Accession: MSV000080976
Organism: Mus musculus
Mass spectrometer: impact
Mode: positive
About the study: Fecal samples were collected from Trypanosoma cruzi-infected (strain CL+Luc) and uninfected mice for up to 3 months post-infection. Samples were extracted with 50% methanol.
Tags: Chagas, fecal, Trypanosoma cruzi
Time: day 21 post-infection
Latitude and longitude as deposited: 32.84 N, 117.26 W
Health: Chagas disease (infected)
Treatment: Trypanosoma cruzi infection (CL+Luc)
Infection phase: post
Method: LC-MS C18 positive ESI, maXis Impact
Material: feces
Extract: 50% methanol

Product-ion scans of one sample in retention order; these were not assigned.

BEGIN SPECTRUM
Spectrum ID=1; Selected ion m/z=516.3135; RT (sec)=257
126.0268(999)  159.1209(244)  161.1366(162)  173.1364(145)
175.1512(129)  199.1528(142)  208.0676(235)  319.2448(208)
337.2547(820)  338.2561(138)  355.2628(202)  462.2688(771)
463.2740(278)  480.2775(215)
END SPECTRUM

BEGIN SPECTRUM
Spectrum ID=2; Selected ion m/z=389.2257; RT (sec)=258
107.0904(57)  119.0916(45)  135.1212(62)  145.1058(48)
147.1206(43)  149.0990(47)  157.1048(50)  260.0418(58)
317.1964(999)  318.2003(159)  319.2027(44)  331.2128(131)
353.2493(54)  371.2613(44)
END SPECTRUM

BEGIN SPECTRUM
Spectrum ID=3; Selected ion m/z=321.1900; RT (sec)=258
108.0869(665)  124.0797(181)  126.0953(191)  134.0645(220)
136.0803(828)  145.1043(192)  148.0806(999)  150.0959(795)
166.0911(696)  168.1071(494)  176.0748(188)  178.0905(427)
194.0850(776)  196.1004(262)
END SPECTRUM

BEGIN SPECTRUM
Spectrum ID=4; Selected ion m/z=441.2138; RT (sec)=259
107.0910(44)  117.0380(63)  135.0851(39)  145.0320(307)
147.1225(37)  159.1223(38)  171.1170(45)  177.0587(999)
178.0616(139)  183.1186(50)  189.1296(39)  265.1575(77)
367.2256(48)  385.2388(39)
END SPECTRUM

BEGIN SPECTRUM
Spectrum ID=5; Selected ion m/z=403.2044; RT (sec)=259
86.1017(20)  147.1211(23)  269.1368(20)  273.1381(35)
273.1702(116)  331.1756(999)  332.1784(147)  333.1812(29)
345.1907(157)  346.1931(34)
END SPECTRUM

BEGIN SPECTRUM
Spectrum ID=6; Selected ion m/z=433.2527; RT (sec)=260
303.1796(23)  361.2220(999)  362.2260(172)  363.2275(21)
END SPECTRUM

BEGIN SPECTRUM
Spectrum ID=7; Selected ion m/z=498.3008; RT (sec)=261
86.1022(44)  104.1124(46)  125.0042(42)  126.0264(93)
184.0771(999)  185.0804(49)  208.0677(56)  213.1672(41)
227.1457(60)  319.2444(46)  337.2557(119)  462.2703(156)
463.2734(53)  478.2958(40)
END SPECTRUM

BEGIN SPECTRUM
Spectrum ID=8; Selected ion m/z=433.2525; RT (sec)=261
361.2223(999)  362.2260(193)
END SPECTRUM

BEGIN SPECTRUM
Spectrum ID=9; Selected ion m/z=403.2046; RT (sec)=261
107.0899(28)  157.1067(20)  159.1205(26)  175.1172(21)
226.0906(29)  273.1693(88)  331.1753(999)  332.1782(163)
333.1817(25)  345.1899(105)  351.2343(24)  353.2493(21)
369.2431(27)
END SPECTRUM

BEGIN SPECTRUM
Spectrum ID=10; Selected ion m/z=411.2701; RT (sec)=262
85.0342(480)  103.0797(104)  123.0484(924)  131.0745(418)
144.1055(189)  145.0316(274)  147.0476(386)  149.0645(261)
163.0802(174)  177.0582(755)  221.1565(244)  249.1514(999)
250.1542(149)  351.1845(150)
END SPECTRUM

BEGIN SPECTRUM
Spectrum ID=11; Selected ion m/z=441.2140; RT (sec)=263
117.0381(45)  145.0328(348)  146.0361(30)  149.0646(38)
177.0587(999)  178.0621(112)  248.1305(24)  265.1582(94)
END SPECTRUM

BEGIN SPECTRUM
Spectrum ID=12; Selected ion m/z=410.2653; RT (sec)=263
85.0337(717)  123.0485(954)  131.0755(81)  144.1063(168)
145.0323(81)  147.0486(109)  149.0641(230)  163.0797(191)
177.0579(183)  221.1567(287)  249.1518(999)  250.1554(157)
267.1636(78)  351.1827(246)
END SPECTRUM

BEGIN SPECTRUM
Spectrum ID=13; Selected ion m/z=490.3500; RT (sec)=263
85.0340(543)  86.1011(494)  120.0847(609)  121.1052(266)
144.1058(265)  147.1211(254)  184.0765(261)  185.1688(608)
213.1642(608)  233.1665(350)  265.2189(263)  275.2037(502)
293.2138(892)  345.1469(999)
END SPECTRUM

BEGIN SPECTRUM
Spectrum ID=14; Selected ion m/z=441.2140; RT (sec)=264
117.0379(54)  145.0327(351)  146.0360(36)  149.0640(50)
177.0586(999)  178.0621(117)  248.1321(25)  265.1576(90)
END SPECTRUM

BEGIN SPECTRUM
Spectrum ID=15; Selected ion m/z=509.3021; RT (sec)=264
85.0336(256)  126.0264(428)  144.1058(141)  177.1683(107)
195.1781(89)  259.1938(315)  260.1972(64)  297.2093(155)
325.2033(77)  330.1754(178)  348.1868(110)  383.2930(152)
384.2770(999)  385.2793(264)
END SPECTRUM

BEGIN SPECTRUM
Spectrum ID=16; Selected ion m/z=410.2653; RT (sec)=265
85.0339(805)  123.0484(743)  133.1052(265)  145.1043(266)
147.0475(306)  147.1213(314)  149.0636(245)  163.0800(257)
177.0582(642)  221.1575(238)  249.1520(999)  351.1842(266)
369.0666(569)  387.0780(652)
END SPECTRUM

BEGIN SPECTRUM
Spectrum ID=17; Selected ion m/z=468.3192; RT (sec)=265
110.0760(619)  131.0761(171)  147.1186(107)  156.0810(945)
157.0844(104)  180.1054(999)  211.1483(108)  303.1758(107)
347.1640(165)  367.0279(99)  385.0386(292)  386.0423(95)
422.3080(121)  466.2910(157)
END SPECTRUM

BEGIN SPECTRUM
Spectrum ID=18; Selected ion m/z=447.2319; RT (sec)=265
120.0846(53)  121.1058(51)  145.1068(55)  147.1203(57)
271.2089(62)  317.1971(105)  369.0671(52)  375.2010(999)
376.2062(184)  387.0774(51)  389.2133(66)  444.2962(121)
445.2570(56)  445.2989(62)
END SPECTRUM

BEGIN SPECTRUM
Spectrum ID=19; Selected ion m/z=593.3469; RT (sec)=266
343.1684(999)  344.1748(719)  345.1785(144)  466.2361(61)
467.2429(56)  468.2515(161)  469.2579(132)  470.2623(35)
591.3197(126)
END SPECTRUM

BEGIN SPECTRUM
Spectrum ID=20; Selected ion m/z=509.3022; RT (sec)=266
85.0338(311)  126.0266(520)  144.1062(123)  177.1674(126)
180.1055(100)  195.1782(111)  255.1745(84)  259.1937(322)
297.2091(210)  330.1748(191)  348.1879(85)  383.2934(199)
384.2783(999)  385.2812(251)
END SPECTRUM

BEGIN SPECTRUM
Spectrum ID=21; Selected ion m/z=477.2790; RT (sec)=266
85.0340(32)  180.1064(23)  347.2054(27)  405.2485(999)
406.2513(230)  407.2515(34)
END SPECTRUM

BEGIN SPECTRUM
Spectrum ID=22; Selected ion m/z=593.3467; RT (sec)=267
343.1685(999)  344.1744(564)  345.1783(112)  466.2362(67)
467.2430(67)  468.2512(114)  469.2578(87)  470.2634(31)
591.3201(211)
END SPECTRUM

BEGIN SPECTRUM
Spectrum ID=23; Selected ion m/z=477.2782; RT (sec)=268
109.1068(25)  119.0911(24)  126.0275(24)  133.1037(24)
159.1217(27)  180.1064(34)  225.1641(24)  301.1590(66)
329.1523(30)  351.1863(27)  405.1745(28)  405.2485(999)
406.2524(223)  419.2633(42)
END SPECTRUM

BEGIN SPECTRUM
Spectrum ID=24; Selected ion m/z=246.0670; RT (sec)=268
129.0757(25)  154.0707(29)  166.0696(45)  167.0772(23)
182.0648(162)  183.0675(31)  194.0642(77)  200.0571(22)
204.0524(23)  212.0710(23)  228.0513(999)  229.0537(110)
230.0505(33)
END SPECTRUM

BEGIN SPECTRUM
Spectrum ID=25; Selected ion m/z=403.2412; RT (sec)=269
331.2119(999)  332.2152(176)  333.2189(22)
END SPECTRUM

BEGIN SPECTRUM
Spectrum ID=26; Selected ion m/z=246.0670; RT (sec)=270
95.0915(41)  105.0772(44)  107.0914(43)  129.0760(62)
154.0741(37)  166.0697(45)  167.0774(66)  182.0645(150)
194.0634(102)  195.0678(45)  212.0734(43)  228.0511(999)
229.0551(109)  230.0477(55)
END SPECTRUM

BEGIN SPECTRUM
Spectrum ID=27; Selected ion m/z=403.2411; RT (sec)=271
331.2120(999)  332.2154(161)
END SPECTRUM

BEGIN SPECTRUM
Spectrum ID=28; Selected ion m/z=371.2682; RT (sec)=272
107.0906(264)  119.0905(300)  133.1061(351)  145.1058(529)
147.1218(431)  157.1054(386)  159.1213(338)  185.1365(269)
197.1360(278)  211.1516(434)  225.1674(248)  247.1707(329)
353.2495(999)  355.2649(429)
END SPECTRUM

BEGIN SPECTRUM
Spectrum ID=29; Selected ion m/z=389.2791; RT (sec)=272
95.0907(156)  107.0903(144)  145.1058(231)  147.1210(175)
157.1060(272)  159.1215(232)  185.1360(159)  197.1367(224)
211.1514(220)  225.1666(145)  335.2406(178)  353.2505(999)
354.2545(227)  371.2612(348)
END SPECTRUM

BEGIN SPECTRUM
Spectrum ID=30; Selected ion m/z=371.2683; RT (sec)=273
107.0908(332)  119.0900(371)  133.1049(288)  145.1055(429)
147.1219(367)  157.1058(428)  159.1209(375)  171.1210(236)
199.1523(260)  211.1526(383)  213.1673(313)  247.1725(379)
353.2507(999)  355.2647(431)
END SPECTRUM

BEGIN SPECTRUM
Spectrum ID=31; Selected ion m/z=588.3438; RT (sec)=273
86.1018(50)  120.0855(85)  199.1116(26)  199.1844(94)
227.1058(41)  227.1785(37)  335.2400(23)  343.1680(999)
344.1731(207)  466.2369(72)  467.2430(66)  468.2519(38)
END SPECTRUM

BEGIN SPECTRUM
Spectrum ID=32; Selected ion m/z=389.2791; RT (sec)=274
133.1057(258)  145.1065(283)  147.1208(293)  157.1050(265)
159.1207(390)  171.1200(218)  185.1354(192)  197.1361(209)
211.1523(323)  253.1974(245)  335.2398(235)  353.2501(999)
354.2537(222)  371.2607(430)
END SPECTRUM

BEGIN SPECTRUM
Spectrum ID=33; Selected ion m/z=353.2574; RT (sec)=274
105.0744(356)  119.0900(373)  131.0905(509)  133.1057(397)
143.0907(483)  145.1059(708)  157.1045(999)  159.1214(572)
183.1215(332)  185.1361(650)  197.1358(410)  211.1508(803)
225.1673(394)  252.1923(570)
END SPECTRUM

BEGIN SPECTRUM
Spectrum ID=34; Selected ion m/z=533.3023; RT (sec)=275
85.0340(170)  126.0263(442)  144.1064(196)  145.1058(90)
162.1158(93)  211.1523(126)  229.1614(119)  247.1731(357)
349.2036(82)  354.1772(79)  372.1869(153)  407.2920(233)
408.2773(999)  409.2807(252)
END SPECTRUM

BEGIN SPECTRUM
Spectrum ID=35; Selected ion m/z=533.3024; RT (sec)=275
85.0338(200)  126.0262(476)  133.1059(85)  144.1063(246)
145.1063(108)  162.1171(86)  211.1515(130)  229.1619(130)
247.1721(412)  248.1757(90)  372.1864(127)  407.2938(217)
408.2770(999)  409.2813(302)
END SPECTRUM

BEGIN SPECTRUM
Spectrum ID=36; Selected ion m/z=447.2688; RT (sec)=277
124.0801(25)  140.1108(27)  145.1050(21)  159.1215(24)
253.1964(27)  375.2373(999)  376.2411(219)  377.2444(28)
445.2540(32)
END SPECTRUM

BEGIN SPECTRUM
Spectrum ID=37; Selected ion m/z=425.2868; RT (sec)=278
85.0343(497)  95.0915(332)  123.0489(941)  131.0759(877)
133.1055(281)  139.1160(276)  145.1063(298)  157.1051(355)
225.1687(301)  263.1671(999)  351.2353(964)  353.2471(400)
369.2445(845)  387.2549(476)
END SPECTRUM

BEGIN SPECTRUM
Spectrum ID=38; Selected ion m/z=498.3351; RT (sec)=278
98.1011(194)  108.0519(312)  116.0750(156)  217.1744(409)
245.1683(999)  273.1630(496)  335.2401(167)  396.2913(178)
398.3069(169)  414.3017(519)  415.3068(154)  416.3179(232)
434.3278(345)  478.2987(169)
END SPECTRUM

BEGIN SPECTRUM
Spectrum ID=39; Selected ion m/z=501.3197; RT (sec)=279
86.1020(93)  98.1014(283)  116.0753(199)  132.0850(129)
134.1006(180)  217.1737(567)  218.1763(83)  229.1585(102)
245.1683(999)  246.1707(174)  273.1627(511)  274.1665(117)
416.3139(47)  434.3289(71)
END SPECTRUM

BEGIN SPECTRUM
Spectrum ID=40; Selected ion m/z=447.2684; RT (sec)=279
124.0799(34)  133.1053(25)  140.1112(35)  145.1044(30)
147.1208(39)  159.1201(29)  253.1978(28)  260.0407(27)
271.2092(65)  375.2374(999)  376.2417(181)  377.2451(36)
389.2538(46)  445.2605(38)
END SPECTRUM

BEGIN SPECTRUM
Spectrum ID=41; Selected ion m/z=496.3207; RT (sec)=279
98.1019(279)  108.0519(495)  126.0270(386)  209.1357(484)
217.1719(511)  245.1673(594)  273.1636(304)  335.2409(289)
353.2486(332)  414.3016(999)  415.3046(321)  432.3119(407)
434.3284(310)  478.2994(265)
END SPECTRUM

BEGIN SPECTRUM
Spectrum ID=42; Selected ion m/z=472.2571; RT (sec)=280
131.0742(202)  147.1224(135)  157.1064(114)  159.1203(114)
161.1370(115)  180.1052(144)  269.1336(150)  287.1410(410)
330.1386(176)  345.1476(999)  346.1509(207)  347.1624(703)
348.1669(145)  412.2216(227)
END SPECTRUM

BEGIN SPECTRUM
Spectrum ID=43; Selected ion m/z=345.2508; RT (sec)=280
93.0751(420)  107.0895(413)  109.1056(489)  119.0902(376)
121.1065(695)  145.1061(527)  147.1200(358)  157.1058(366)
159.1209(999)  161.1364(430)  185.1339(411)  253.1990(919)
281.2278(430)  327.2336(747)
END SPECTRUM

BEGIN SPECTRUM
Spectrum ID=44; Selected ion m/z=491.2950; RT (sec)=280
147.1212(21)  149.1010(46)  185.1362(20)  209.1343(35)
369.1937(24)  419.2637(999)  420.2661(199)  421.2697(37)
END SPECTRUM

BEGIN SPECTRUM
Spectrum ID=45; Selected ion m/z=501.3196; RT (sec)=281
98.1013(251)  116.0748(262)  126.0271(209)  133.1060(135)
134.1011(171)  145.1060(140)  208.0670(137)  217.1739(566)
245.1683(999)  246.1725(198)  273.1641(412)  337.2556(237)
462.2711(190)  464.2830(138)
END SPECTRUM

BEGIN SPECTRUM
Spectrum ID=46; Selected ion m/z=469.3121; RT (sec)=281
103.0806(302)  109.1064(168)  131.0752(999)  133.1044(241)
144.1050(174)  145.1067(201)  147.1226(333)  159.1217(352)
161.1372(206)  225.1675(231)  337.2547(186)  345.1485(941)
355.2661(435)  466.2903(179)
END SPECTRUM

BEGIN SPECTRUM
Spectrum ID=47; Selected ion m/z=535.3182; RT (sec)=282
85.0340(135)  121.1059(104)  126.0264(421)  137.1006(95)
144.1065(159)  213.1673(78)  231.1779(103)  249.1879(374)
250.1916(66)  351.2187(84)  374.2020(75)  409.3080(160)
410.2924(999)  411.2955(258)
END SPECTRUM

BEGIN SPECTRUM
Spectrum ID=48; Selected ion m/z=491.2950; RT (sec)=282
145.1057(26)  149.1015(36)  353.2499(28)  354.2532(43)
361.2189(29)  367.1316(77)  368.1354(52)  371.2599(54)
372.2634(142)  373.2646(35)  419.2633(999)  420.2672(235)
421.2703(45)  433.2798(35)
END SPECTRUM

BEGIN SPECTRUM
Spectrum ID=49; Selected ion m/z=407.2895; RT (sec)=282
147.1219(315)  157.1060(334)  159.1222(456)  197.1365(349)
211.1511(500)  252.1902(311)  253.1966(370)  270.2012(421)
335.2387(365)  351.2333(329)  353.2498(999)  369.2440(371)
371.2597(636)  387.2558(386)
END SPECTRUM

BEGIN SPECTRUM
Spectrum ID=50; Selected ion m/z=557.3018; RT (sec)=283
85.0343(110)  116.0756(77)  126.0264(155)  144.1067(108)
148.0081(165)  192.1054(999)  305.1888(423)  333.1823(180)
373.2025(93)  432.2770(380)  433.2807(130)  457.3290(71)
554.2489(286)  555.2441(133)
END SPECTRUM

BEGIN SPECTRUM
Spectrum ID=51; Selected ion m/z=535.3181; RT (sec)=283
85.0338(152)  121.1063(129)  126.0266(416)  133.1055(76)
135.1208(76)  144.1064(161)  147.1202(90)  231.1783(95)
249.1884(366)  409.3090(157)  410.2933(999)  411.2954(281)
463.2889(285)  464.2917(96)
END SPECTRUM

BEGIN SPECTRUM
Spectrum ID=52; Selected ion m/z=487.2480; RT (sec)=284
145.1053(33)  159.1212(37)  245.1572(40)  259.1732(46)
331.1675(61)  335.2395(104)  353.2507(343)  354.2535(113)
359.1616(125)  360.1671(54)  371.2605(999)  372.2638(289)
373.2663(38)  419.2642(63)
END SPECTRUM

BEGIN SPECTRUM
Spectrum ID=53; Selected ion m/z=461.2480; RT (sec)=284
120.0840(35)  121.1039(25)  131.0893(27)  133.1066(34)
145.1051(30)  147.1239(26)  161.1363(34)  255.1644(30)
331.1678(35)  331.2139(127)  389.2166(999)  390.2198(257)
391.2253(42)  403.2328(97)
END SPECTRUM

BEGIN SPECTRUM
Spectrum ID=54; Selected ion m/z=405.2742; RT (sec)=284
133.1054(276)  145.1056(331)  147.1214(262)  157.1043(280)
159.1212(353)  213.1674(443)  227.1829(266)  325.2539(278)
331.2116(999)  335.2401(247)  353.2503(910)  369.2433(262)
371.2603(725)  403.2333(611)
END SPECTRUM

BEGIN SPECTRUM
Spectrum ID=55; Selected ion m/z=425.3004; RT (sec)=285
133.1059(112)  145.1059(164)  157.1043(99)  159.1215(155)
171.1212(96)  185.1362(118)  225.1674(109)  227.1829(999)
228.1867(210)  353.2501(493)  354.2553(104)  371.2605(762)
372.2631(193)  389.2712(121)
END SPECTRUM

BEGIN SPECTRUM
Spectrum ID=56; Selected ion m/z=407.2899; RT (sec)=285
107.0907(221)  145.1051(306)  147.1218(245)  159.1210(236)
185.1361(245)  199.1515(312)  213.1677(576)  227.1470(305)
227.1830(299)  325.2565(443)  335.2397(266)  353.2504(999)
354.2543(267)  371.2597(659)
END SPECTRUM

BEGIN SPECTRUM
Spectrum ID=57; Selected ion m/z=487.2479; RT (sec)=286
159.1217(52)  194.0848(48)  245.1573(46)  259.1723(60)
331.1670(53)  335.2402(104)  353.2499(343)  354.2540(112)
355.2628(50)  359.1635(122)  360.1660(57)  371.2605(999)
372.2639(291)  373.2691(40)
END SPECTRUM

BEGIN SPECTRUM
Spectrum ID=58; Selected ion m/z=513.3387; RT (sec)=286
123.0494(38)  131.0753(180)  159.1203(39)  184.0772(152)
277.1824(73)  337.2541(35)  379.3031(56)  397.3123(268)
398.3140(89)  412.2546(50)  413.2680(999)  414.2727(242)
431.2768(58)  438.2870(173)
END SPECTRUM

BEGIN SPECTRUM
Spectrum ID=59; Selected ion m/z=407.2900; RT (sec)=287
133.1057(297)  145.1055(388)  147.1218(408)  157.1048(320)
159.1218(348)  197.1353(339)  199.1517(377)  213.1662(602)
325.2564(429)  335.2407(285)  351.2360(300)  353.2499(999)
354.2527(393)  371.2601(680)
END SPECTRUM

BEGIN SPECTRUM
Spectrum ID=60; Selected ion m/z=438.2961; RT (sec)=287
85.0340(531)  123.0486(897)  131.0754(201)  137.0636(205)
144.1052(215)  163.0789(215)  179.0397(174)  249.1874(195)
277.1841(999)  278.1838(217)  379.2153(174)  401.2321(197)
419.2469(598)  420.2521(197)
END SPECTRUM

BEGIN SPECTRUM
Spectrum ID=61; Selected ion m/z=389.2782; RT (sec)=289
107.0906(422)  133.1056(405)  145.1050(440)  147.1204(472)
157.1057(284)  159.1206(571)  161.1373(303)  199.1518(342)
245.1569(330)  335.2393(363)  337.2543(284)  353.2498(869)
355.2647(999)  371.2597(676)
END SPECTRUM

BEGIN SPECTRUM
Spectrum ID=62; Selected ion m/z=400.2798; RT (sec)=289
85.0336(756)  95.0911(461)  109.1072(394)  119.0891(492)
121.1046(395)  137.1005(363)  185.1371(618)  203.1467(653)
221.1578(999)  348.2974(379)  365.3190(318)  366.3039(935)
383.3282(455)  384.3161(313)
END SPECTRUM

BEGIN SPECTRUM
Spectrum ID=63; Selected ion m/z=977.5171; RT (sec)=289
355.2659(507)  356.2696(128)  373.2766(999)  374.2801(267)
375.2827(37)  391.2871(35)  781.5626(61)  782.5668(36)
END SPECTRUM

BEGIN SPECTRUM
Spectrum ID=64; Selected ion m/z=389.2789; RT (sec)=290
119.0899(393)  133.1049(315)  145.1058(421)  147.1216(433)
157.1052(308)  159.1215(554)  161.1363(324)  185.1356(328)
211.1525(312)  213.1671(323)  335.2394(313)  353.2485(756)
355.2662(999)  371.2609(598)
END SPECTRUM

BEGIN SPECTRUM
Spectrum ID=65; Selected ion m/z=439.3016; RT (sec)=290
103.0798(144)  119.0912(109)  131.0751(999)  132.0772(82)
137.0641(190)  145.1066(78)  149.0979(77)  159.1188(77)
353.2455(69)  373.2397(95)  391.2497(70)  401.2320(192)
419.2449(366)  437.2556(174)
END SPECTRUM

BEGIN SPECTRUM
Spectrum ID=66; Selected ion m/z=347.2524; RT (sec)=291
93.0748(197)  95.0901(240)  107.0898(175)  109.1058(257)
119.0892(177)  121.1057(292)  133.1049(200)  135.1213(230)
145.1056(161)  147.1206(220)  247.2080(160)  265.2209(210)
275.2043(521)  293.2139(999)
END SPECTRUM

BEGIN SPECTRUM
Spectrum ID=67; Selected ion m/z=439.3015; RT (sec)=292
85.0341(385)  103.0803(206)  123.0483(621)  124.0519(53)
131.0747(999)  132.0777(107)  144.1067(115)  149.0643(53)
163.0792(97)  249.1883(181)  277.1832(645)  278.1876(122)
379.2156(149)  419.2445(69)
END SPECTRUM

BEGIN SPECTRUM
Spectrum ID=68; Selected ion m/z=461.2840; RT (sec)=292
389.2533(999)  390.2564(231)  391.2595(29)
END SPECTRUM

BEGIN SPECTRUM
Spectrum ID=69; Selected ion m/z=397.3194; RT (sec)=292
107.0909(290)  109.1062(573)  119.0902(389)  133.1056(257)
145.1054(354)  151.0787(464)  157.1064(309)  159.1208(748)
185.1370(336)  253.1953(316)  271.2107(392)  285.2246(357)
379.3028(999)  380.3091(325)
END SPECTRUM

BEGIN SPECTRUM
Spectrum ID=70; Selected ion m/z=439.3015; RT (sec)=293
85.0339(404)  103.0804(248)  117.0960(39)  123.0486(690)
124.0523(54)  131.0749(999)  132.0787(67)  137.0646(41)
144.1059(96)  163.0799(98)  249.1884(152)  277.1828(524)
278.1874(98)  379.2147(133)
END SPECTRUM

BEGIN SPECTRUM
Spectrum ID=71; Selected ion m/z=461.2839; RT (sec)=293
389.2534(999)  390.2568(228)  391.2588(30)
END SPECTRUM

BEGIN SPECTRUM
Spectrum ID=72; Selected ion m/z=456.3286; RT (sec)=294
103.0808(68)  131.0749(330)  132.0781(35)  389.2534(999)
END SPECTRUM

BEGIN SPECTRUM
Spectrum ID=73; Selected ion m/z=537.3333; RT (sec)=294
126.0266(352)  132.1071(153)  144.1072(153)  251.1782(217)
283.1678(173)  287.2231(299)  337.2531(173)  353.2415(154)
355.2644(532)  382.3244(169)  411.3217(179)  412.3079(999)
413.3126(325)  535.3119(204)
END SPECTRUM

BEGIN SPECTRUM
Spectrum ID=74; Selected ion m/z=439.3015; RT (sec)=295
85.0336(76)  85.0701(45)  103.0804(287)  117.0959(54)
123.0490(198)  131.0747(999)  132.0776(72)  137.0643(206)
144.1072(31)  249.1858(39)  277.1831(146)  278.1846(31)
308.0708(67)  351.0897(51)
END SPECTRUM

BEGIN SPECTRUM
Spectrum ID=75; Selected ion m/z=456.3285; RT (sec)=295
103.0798(61)  131.0749(298)  132.0786(24)  389.2537(999)
END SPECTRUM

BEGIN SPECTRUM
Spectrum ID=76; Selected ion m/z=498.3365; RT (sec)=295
98.0650(96)  108.0526(424)  209.1348(92)  295.2451(137)
319.2451(319)  337.2553(816)  338.2578(237)  380.2975(999)
381.2995(314)  398.3078(328)  399.3034(115)  444.2951(642)
445.2979(216)  462.3046(178)
END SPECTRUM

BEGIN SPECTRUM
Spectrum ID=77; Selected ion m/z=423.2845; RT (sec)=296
143.0892(215)  145.1058(142)  157.1059(250)  159.1208(133)
225.1682(531)  226.1728(139)  227.1828(369)  335.2392(151)
351.2334(169)  353.2510(999)  354.2518(195)  369.2442(137)
371.2600(721)  372.2638(136)
END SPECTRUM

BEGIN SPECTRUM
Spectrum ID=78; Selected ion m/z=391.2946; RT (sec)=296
107.0903(338)  119.0901(389)  133.1058(571)  145.1055(366)
147.1212(743)  159.1214(362)  161.1368(571)  207.1418(370)
213.1672(350)  247.1718(307)  261.1877(345)  353.2498(384)
355.2656(999)  373.2763(355)
END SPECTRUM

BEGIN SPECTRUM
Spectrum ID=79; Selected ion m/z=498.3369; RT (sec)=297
108.0525(394)  213.1662(100)  227.1471(96)  295.2457(114)
319.2446(302)  320.2483(93)  337.2552(770)  338.2591(229)
380.2971(999)  381.3016(312)  398.3088(307)  444.2946(584)
445.2965(171)  462.3061(128)
END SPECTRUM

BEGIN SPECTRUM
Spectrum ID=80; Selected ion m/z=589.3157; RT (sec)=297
299.1412(214)  343.1672(196)  344.1717(45)  346.1934(62)
348.2096(139)  392.1985(77)  406.2143(119)  421.2382(164)
422.2416(42)  447.2166(48)  464.2190(692)  465.2255(649)
466.2344(999)  467.2377(239)
END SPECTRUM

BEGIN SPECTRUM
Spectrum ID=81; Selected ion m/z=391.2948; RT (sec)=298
105.0748(276)  107.0904(374)  119.0900(384)  133.1057(504)
145.1055(371)  147.1212(769)  159.1212(403)  161.1366(594)
207.1413(409)  213.1675(285)  247.1722(351)  261.1872(402)
353.2504(311)  355.2658(999)
END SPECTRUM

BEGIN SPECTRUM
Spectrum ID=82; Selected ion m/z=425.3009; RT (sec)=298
145.1055(90)  157.1054(72)  159.1211(110)  225.1678(92)
227.1821(240)  245.1576(119)  259.1727(65)  299.2024(112)
335.2400(81)  353.2506(999)  354.2540(257)  355.2623(65)
371.2600(519)  372.2635(131)
END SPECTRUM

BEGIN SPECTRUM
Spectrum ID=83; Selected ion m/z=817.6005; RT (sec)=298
247.1727(45)  261.1877(49)  337.2553(24)  353.2500(67)
355.2653(290)  356.2690(76)  371.2602(114)  372.2639(34)
373.2762(999)  374.2796(285)  375.2815(39)  389.2710(26)
END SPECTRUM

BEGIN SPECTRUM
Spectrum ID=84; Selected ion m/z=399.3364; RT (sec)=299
107.0895(170)  109.1062(163)  119.0898(176)  133.1053(179)
145.1052(319)  147.1206(194)  159.1210(250)  171.1211(171)
199.1515(190)  213.1669(394)  227.1815(173)  255.2127(214)
381.3182(999)  382.3198(335)
END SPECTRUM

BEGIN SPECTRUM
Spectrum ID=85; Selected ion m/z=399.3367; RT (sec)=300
95.0910(155)  109.1063(204)  133.1051(204)  145.1060(286)
147.1208(183)  157.1056(211)  159.1212(320)  171.1208(206)
199.1508(188)  213.1671(418)  227.1833(163)  255.2151(183)
381.3175(999)  382.3187(245)
END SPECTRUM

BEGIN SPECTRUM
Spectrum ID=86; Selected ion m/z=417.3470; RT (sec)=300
109.1054(246)  133.1061(212)  145.1060(249)  147.1210(238)
159.1222(371)  173.1367(248)  201.1690(215)  213.1675(396)
227.1830(256)  253.1990(218)  255.2145(280)  381.3180(999)
382.3235(312)  399.3273(404)
END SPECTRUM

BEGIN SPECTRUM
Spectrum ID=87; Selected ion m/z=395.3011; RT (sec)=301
147.0849(564)  151.0789(367)  163.0796(554)  175.0796(348)
175.1166(375)  203.1095(272)  227.1825(326)  245.1936(570)
255.1774(290)  273.1885(498)  330.2455(890)  359.2718(859)
360.2589(517)  377.2829(999)
END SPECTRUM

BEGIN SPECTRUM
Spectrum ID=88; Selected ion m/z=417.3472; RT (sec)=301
95.0903(216)  107.0899(257)  135.1208(267)  145.1062(375)
159.1212(467)  171.1212(257)  199.1512(216)  213.1676(448)
227.1826(223)  253.1968(269)  255.2134(262)  381.3174(999)
382.3200(297)  399.3292(497)
END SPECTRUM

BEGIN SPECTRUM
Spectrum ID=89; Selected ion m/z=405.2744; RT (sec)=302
121.1050(250)  145.1058(298)  157.1057(327)  159.1210(282)
171.1223(226)  227.1463(259)  333.2226(230)  335.2403(261)
351.2352(436)  353.2501(999)  354.2536(247)  369.2460(467)
371.2578(507)  387.2547(289)
END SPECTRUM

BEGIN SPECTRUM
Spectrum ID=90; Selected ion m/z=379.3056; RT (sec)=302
72.0862(452)  81.0756(237)  95.0910(407)  109.1060(381)
119.0902(318)  121.1055(239)  133.1064(233)  135.0864(218)
145.1049(254)  149.1362(222)  245.1936(380)  344.2618(860)
361.2882(594)  362.2732(999)
END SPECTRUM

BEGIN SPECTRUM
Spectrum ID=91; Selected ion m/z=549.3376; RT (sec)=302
159.1191(41)  381.3199(189)  399.3280(66)  417.3387(49)
427.1944(47)  430.3051(83)  445.2047(41)  463.2123(52)
477.3051(999)  478.3090(264)  479.3073(71)  491.3246(78)
547.3224(119)  547.3629(269)
END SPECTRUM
